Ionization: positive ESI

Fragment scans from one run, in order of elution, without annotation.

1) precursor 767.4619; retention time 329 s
767.4577 100
765.4457 54
764.4550 37
764.3931 17
765.3720 16
764.9454 14
763.5221 12
763.4380 12
579.3526 12
650.3990 11
187.1308 10
133.0844 10
437.2042 10
177.1135 9
349.1650 9
621.4373 8
215.1280 8
319.2214 8
536.3204 8
309.2006 8
693.7158 8
345.1816 7

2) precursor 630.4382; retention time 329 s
628.3861 100
627.3802 87
315.1972 87
199.1673 76
177.1083 69
201.1142 61
317.2054 50
253.1466 48
215.1259 46
627.3272 46
630.4435 45
89.0598 44
316.2206 39
221.1361 39
133.0815 38
155.1048 38
627.2581 37
628.8350 37
415.2305 36
579.3590 36
613.3615 35
187.1089 34

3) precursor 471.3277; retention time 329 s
471.3273 100
469.3136 30
468.3010 11
334.2225 5
213.1108 4
225.1724 4
215.0919 4
343.6925 4
153.0475 4
235.1737 4
319.2291 4
263.0775 4
468.7595 4
249.2170 4
387.1497 4
145.0909 4
425.2527 4
161.1289 3
96.0510 3
237.0823 3
258.1963 3
304.2287 3

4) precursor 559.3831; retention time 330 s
559.3812 100
557.3699 26
556.3487 7
541.3538 4
429.2396 4
247.1375 3
189.1173 3
245.1371 3
227.1247 3
215.1273 2
216.1160 2
359.2281 2
403.7502 2
522.3395 2
211.1327 2
255.1638 2
199.1348 2
222.0910 2
327.1888 2
430.2486 2
488.8344 2
523.3468 2

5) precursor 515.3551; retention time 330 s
515.3568 100
513.3394 25
184.0699 9
512.3306 6
512.2515 5
151.1105 4
258.1076 4
221.1329 3
107.0880 3
327.2009 3
337.2056 3
183.1163 3
415.2234 3
320.2409 3
91.0551 3
259.2062 3
495.3691 3
134.0856 2
143.1006 2
173.1178 2
183.1441 2
193.0870 2

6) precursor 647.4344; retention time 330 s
647.4346 100
645.4139 29
133.0833 9
335.2130 7
644.3757 6
517.2950 5
491.2354 5
227.1933 5
191.1422 5
415.2402 4
441.2119 4
279.1536 4
645.8452 4
425.3093 4
333.2007 4
403.2191 4
177.1133 4
452.2523 4
151.1174 4
326.2746 4
627.3927 4
199.1353 3

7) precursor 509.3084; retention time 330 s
509.3094 100
507.3148 21
325.2763 13
133.1020 12
81.0715 11
339.2460 11
215.1337 10
223.2033 10
126.0972 9
269.1913 9
286.2112 9
493.3631 9
429.7933 9
474.7762 9
489.2777 9
491.3508 9
507.2729 9
141.0212 8
379.1829 8
215.1657 8
452.2656 8
209.0833 8

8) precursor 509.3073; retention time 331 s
509.3090 100
507.3209 21
307.2614 11
99.0841 7
455.3429 6
506.2962 6
184.0848 6
165.0883 6
325.2759 6
145.1021 6
321.2403 5
473.3245 5
239.1705 5
363.2419 5
153.0900 5
311.2025 5
314.1855 5
199.1671 5
203.1731 5
324.2603 5
328.6602 5
482.3881 5

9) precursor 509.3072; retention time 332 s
509.3082 100
507.2991 17
357.1867 15
343.2802 12
344.2758 10
81.0707 8
506.2935 8
225.1153 8
184.0729 7
157.1002 7
129.0683 7
176.1198 7
109.0995 6
475.2842 6
249.1491 6
369.2237 6
488.2768 5
133.0679 5
133.0848 5
153.1257 5
183.1068 5
189.0708 5

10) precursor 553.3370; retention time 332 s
553.3335 100
551.3162 36
325.2765 18
550.2939 11
534.3422 11
550.3387 10
326.2726 10
193.1221 10
535.3378 10
133.0838 9
81.0711 9
123.0824 8
171.0958 8
243.1178 8
343.2846 7
365.2366 7
276.2071 7
125.0776 7
181.1225 7
197.1187 7
207.0636 7
209.1285 7

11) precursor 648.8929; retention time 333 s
647.3577 100
645.4081 79
648.8903 79
645.3785 68
305.2440 53
613.3640 40
646.3990 40
215.1215 38
645.8876 36
646.3537 35
177.1115 30
503.2864 28
125.0938 27
133.0851 27
227.2028 27
333.1987 27
629.4047 25
611.3899 24
89.0572 24
427.2372 24
597.2500 24
203.1054 22

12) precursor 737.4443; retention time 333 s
735.4818 100
737.4372 55
734.4312 21
734.3884 18
733.4388 18
734.9362 15
201.1151 14
735.9150 10
215.1177 10
199.1321 10
199.0737 9
229.1449 9
171.1069 9
177.1083 9
133.0842 8
419.2599 8
425.2787 8
593.3527 8
583.8071 8
107.0881 8
526.3152 8
165.1315 8
